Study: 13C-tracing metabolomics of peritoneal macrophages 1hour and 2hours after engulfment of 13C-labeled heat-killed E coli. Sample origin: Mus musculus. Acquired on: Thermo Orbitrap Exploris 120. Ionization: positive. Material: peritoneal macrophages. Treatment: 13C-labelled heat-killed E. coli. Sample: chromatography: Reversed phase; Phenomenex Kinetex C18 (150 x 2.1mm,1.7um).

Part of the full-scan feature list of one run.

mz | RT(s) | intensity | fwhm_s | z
181.996 | 3 | 7.6e4 | 2 | -
89.008 | 4 | 1.8e5 | 20 | -
181.988 | 5 | 4.5e4 | 33 | -
112.520 | 5 | 4.3e4 | 2 | -
83.039 | 6 | 5.3e4 | 2 | -
101.011 | 6 | 4.8e4 | 7 | -
99.531 | 7 | 2.9e5 | 5 | -
109.522 | 7 | 7.2e4 | 20 | -
140.962 | 7 | 4.3e4 | 33 | -
101.011 | 8 | 5.0e4 | 5 | -
100.510 | 8 | 8.3e5 | 2 | -
98.014 | 8 | 3.3e5 | 8 | -
98.014 | 9 | 2.8e5 | 1 | -
112.520 | 9 | 7.2e4 | 6 | -
112.018 | 9 | 6.0e5 | 5 | -
181.996 | 9 | 7.4e4 | 30 | -
176.972 | 9 | 3.2e5 | 7 | -
143.959 | 10 | 8.0e4 | 30 | -
158.986 | 10 | 5.0e4 | 31 | -
90.507 | 11 | 5.4e5 | 8 | -
101.509 | 12 | 1.5e5 | 31 | -
115.964 | 12 | 1.7e5 | 32 | -
100.014 | 12 | 1.6e5 | 29 | -
111.522 | 13 | 1.6e5 | 28 | -
83.038 | 13 | 6.6e4 | 6 | -
120.526 | 13 | 4.0e4 | 24 | -
182.985 | 13 | 6.2e5 | 7 | -
102.034 | 13 | 5.4e5 | 5 | -
112.018 | 13 | 6.2e5 | 9 | -
156.991 | 13 | 1.2e5 | 32 | -
101.012 | 13 | 5.9e4 | 6 | -
89.508 | 13 | 4.8e4 | 2 | -
90.507 | 14 | 5.0e5 | 8 | -
99.531 | 14 | 3.1e5 | 10 | -
119.528 | 14 | 8.7e4 | 29 | -
140.996 | 14 | 6.6e4 | 30 | -
158.003 | 14 | 3.1e5 | 5 | -
161.970 | 14 | 7.4e4 | 31 | -
91.505 | 14 | 1.8e5 | 16 | -
112.520 | 15 | 6.1e4 | 4 | -
186.981 | 15 | 1.7e5 | 21 | -
108.518 | 15 | 1.0e5 | 27 | -
158.964 | 16 | 4.5e4 | 1 | -
113.017 | 16 | 9.9e4 | 30 | -
101.012 | 17 | 6.1e4 | 3 | -
102.034 | 17 | 5.2e5 | 2 | -
148.977 | 17 | 2.2e5 | 11 | -
109.515 | 17 | 4.0e4 | 24 | -
241.884 | 18 | 4.3e4 | 22 | -
186.956 | 18 | 7.6e5 | 12 | -
119.086 | 18 | 2.0e5 | 5 | -
101.012 | 18 | 5.6e4 | 2 | -
176.972 | 19 | 5.1e5 | 9 | -
112.520 | 19 | 5.4e4 | 4 | -
149.956 | 20 | 8.6e4 | 24 | -
112.018 | 20 | 5.6e5 | 2 | -
303.884 | 21 | 8.7e4 | 24 | -
101.012 | 21 | 5.7e4 | 3 | -
91.505 | 21 | 1.7e5 | 16 | -
112.018 | 22 | 4.5e5 | 2 | -
90.507 | 23 | 4.8e5 | 4 | -
195.993 | 23 | 2.0e5 | 24 | -
102.509 | 23 | 3.8e4 | 28 | -
148.977 | 23 | 2.3e5 | 6 | -
128.951 | 23 | 1.8e5 | 18 | -
110.020 | 23 | 8.5e5 | 2 | -
236.939 | 23 | 8.0e4 | 25 | -
254.949 | 23 | 4.5e4 | 23 | -
202.078 | 24 | 7.6e5 | 9 | -
282.910 | 24 | 5.3e4 | 24 | -
171.993 | 24 | 3.3e5 | 18 | -
201.008 | 24 | 3.1e5 | 27 | -
112.520 | 24 | 5.3e4 | 4 | -
186.956 | 25 | 7.7e5 | 6 | -
118.086 | 25 | 1.7e5 | 10 | -
169.977 | 25 | 1.1e5 | 26 | -
171.993 | 26 | 3.4e5 | 2 | -
83.038 | 26 | 8.1e4 | 10 | -
158.963 | 26 | 5.1e4 | 1 | -
118.528 | 26 | 1.3e5 | 14 | -
90.009 | 26 | 1.0e5 | 11 | -
187.960 | 26 | 4.0e4 | 25 | -
130.967 | 27 | 2.4e5 | 26 | -
101.012 | 27 | 4.8e4 | 3 | -
110.020 | 27 | 8.2e5 | 6 | -
78.999 | 27 | 5.1e4 | 28 | -
171.993 | 28 | 3.5e5 | 2 | -
158.003 | 28 | 3.3e5 | 12 | -
227.983 | 28 | 4.0e4 | 26 | -
100.510 | 28 | 8.0e5 | 5 | -
186.956 | 28 | 8.0e5 | 5 | -
184.961 | 28 | 5.3e4 | 26 | -
158.964 | 28 | 5.0e4 | 1 | -
112.520 | 28 | 4.9e4 | 7 | -
219.019 | 29 | 6.1e4 | 24 | -
202.078 | 29 | 7.4e5 | 3 | -
176.972 | 29 | 5.8e5 | 15 | -
174.977 | 29 | 4.0e4 | 24 | -
182.985 | 30 | 5.7e5 | 2 | -
199.988 | 30 | 3.0e5 | 27 | 1
